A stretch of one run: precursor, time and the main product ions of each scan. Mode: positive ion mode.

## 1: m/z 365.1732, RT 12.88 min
{"mzs": [80.9653, 90.9903, 117.0076, 126.9938, 145.1188, 155.0835, 163.0083, 202.0703, 203.1428, 309.1997, 323.3223, 324.3572, 341.0306, 349.4112],
 "intensities": [959, 999, 639, 826, 799, 746, 666, 746, 773, 693, 639, 813, 759, 653]}

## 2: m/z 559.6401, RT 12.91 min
{"mzs": [161.0549, 184.9281, 231.1597, 237.0141, 237.0722, 271.0250, 279.2723, 280.1767, 346.2440, 495.4085, 515.4360, 557.5636, 557.6243, 559.6405],
 "intensities": [117, 142, 146, 126, 138, 124, 117, 130, 122, 142, 136, 128, 122, 999]}

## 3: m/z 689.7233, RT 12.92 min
{"mzs": [133.0376, 133.1331, 198.9544, 227.0225, 283.0540, 297.3694, 315.3145, 350.0146, 487.9956, 513.3147, 577.5560, 686.6620, 687.8092, 689.7194],
 "intensities": [165, 171, 158, 237, 153, 165, 194, 156, 174, 144, 336, 144, 167, 999]}

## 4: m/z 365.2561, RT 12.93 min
{"mzs": [80.9747, 91.0063, 151.1259, 157.1832, 163.0509, 181.1868, 184.2342, 184.9555, 219.2159, 227.0470, 244.2045, 320.2995, 363.3701, 363.4497],
 "intensities": [757, 671, 528, 657, 771, 571, 999, 585, 685, 628, 628, 657, 657, 699]}

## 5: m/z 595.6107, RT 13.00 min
{"mzs": [80.9867, 163.0816, 211.1306, 227.0493, 252.9851, 373.3904, 479.4223, 519.5577, 537.6279, 538.6329, 539.6335, 543.1040, 553.5281, 553.6216],
 "intensities": [103, 105, 87, 80, 82, 95, 83, 90, 999, 277, 275, 92, 82, 79]}

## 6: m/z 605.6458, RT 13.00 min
{"mzs": [91.0373, 177.1705, 184.9691, 242.0099, 247.1591, 285.1273, 287.2733, 299.2097, 537.6258, 538.6307, 539.6321, 581.6773, 603.6667, 603.7523],
 "intensities": [87, 80, 73, 73, 75, 89, 73, 89, 999, 505, 129, 79, 249, 86]}

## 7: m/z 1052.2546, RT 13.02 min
{"mzs": [537.6266, 538.6318, 539.6293, 540.6321],
 "intensities": [999, 350, 129, 27]}

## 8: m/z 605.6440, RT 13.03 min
{"mzs": [143.0775, 230.1008, 233.1193, 369.3238, 515.0157, 537.6252, 538.6256, 539.6296, 540.6583, 561.5776, 561.6718, 602.2500, 602.7301, 603.6711],
 "intensities": [80, 73, 66, 74, 67, 999, 403, 127, 66, 68, 71, 80, 108, 299]}

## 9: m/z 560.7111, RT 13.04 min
{"mzs": [100.1195, 105.0468, 133.0499, 139.1709, 228.8885, 234.2103, 263.1501, 330.9871, 338.0855, 411.4363, 421.4212, 495.4950, 557.7347, 558.6080],
 "intensities": [984, 968, 999, 952, 671, 781, 671, 984, 796, 796, 859, 796, 687, 750]}

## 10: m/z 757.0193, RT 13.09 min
{"mzs": [87.0841, 115.1224, 157.1719, 186.2042, 191.1115, 199.9183, 237.9075, 242.0347, 365.2974, 401.3896, 417.4338, 495.3599, 537.6326, 738.8552],
 "intensities": [425, 432, 354, 348, 322, 393, 387, 322, 322, 342, 374, 335, 999, 329]}

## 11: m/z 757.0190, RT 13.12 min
{"mzs": [87.0843, 97.0858, 106.9982, 108.0189, 157.1673, 186.2073, 188.1713, 209.1884, 258.2849, 261.2845, 417.4091, 537.6313, 642.7404, 753.8594],
 "intensities": [672, 628, 557, 513, 575, 628, 486, 583, 637, 513, 530, 999, 619, 495]}

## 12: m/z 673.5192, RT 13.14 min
{"mzs": [135.0333, 240.1675, 245.1223, 330.3280, 332.8294, 369.2953, 537.5120, 537.6043, 538.5096, 539.5203, 573.0924, 591.0786, 647.0784, 670.5586],
 "intensities": [55, 69, 52, 55, 60, 57, 999, 97, 170, 170, 77, 60, 77, 69]}

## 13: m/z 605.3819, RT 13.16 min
{"mzs": [107.9719, 185.1296, 218.9258, 241.0218, 288.0221, 326.2477, 385.9429, 415.9535, 435.4461, 537.3964, 538.4005, 539.3849, 539.4118, 603.4094],
 "intensities": [44, 61, 49, 44, 46, 52, 49, 46, 46, 999, 394, 99, 94, 101]}

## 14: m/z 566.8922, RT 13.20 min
{"mzs": [90.9800, 105.0224, 137.0630, 158.9651, 165.1528, 188.8704, 217.9392, 226.9527, 227.9654, 229.0918, 250.0079, 292.8978, 310.3159, 563.5677],
 "intensities": [539, 153, 138, 767, 149, 149, 144, 999, 207, 138, 169, 151, 140, 171]}

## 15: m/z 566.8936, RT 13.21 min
{"mzs": [90.9799, 101.1238, 111.0406, 148.0380, 158.9657, 159.9729, 226.9550, 229.0442, 234.8964, 295.8623, 296.8821, 323.0759, 364.7993, 371.1673],
 "intensities": [92, 77, 69, 69, 488, 70, 999, 69, 71, 77, 79, 74, 71, 70]}

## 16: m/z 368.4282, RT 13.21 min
{"mzs": [86.1054, 133.0910, 140.0654, 151.0181, 156.1742, 179.1695, 179.7847, 184.8941, 324.3261, 325.3322, 338.1835, 366.1940, 366.4514, 368.4274],
 "intensities": [44, 45, 41, 45, 48, 42, 54, 122, 206, 141, 43, 48, 45, 999]}

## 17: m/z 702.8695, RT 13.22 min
{"mzs": [90.9756, 158.9656, 172.8301, 190.0975, 226.9535, 227.9564, 294.9441, 322.1631, 322.2154, 359.0285, 362.9291, 430.9163, 434.2911, 462.3091],
 "intensities": [71, 208, 65, 83, 999, 86, 120, 92, 70, 66, 256, 236, 76, 80]}

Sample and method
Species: Mus musculus
Instrument: maXis
Sample: health: healthy; genotype: specific pathogen free; extract: ethanol-water (9:1); sex: female; method: extraction ethanol-water (9:1); C18 positive ESI
Dataset: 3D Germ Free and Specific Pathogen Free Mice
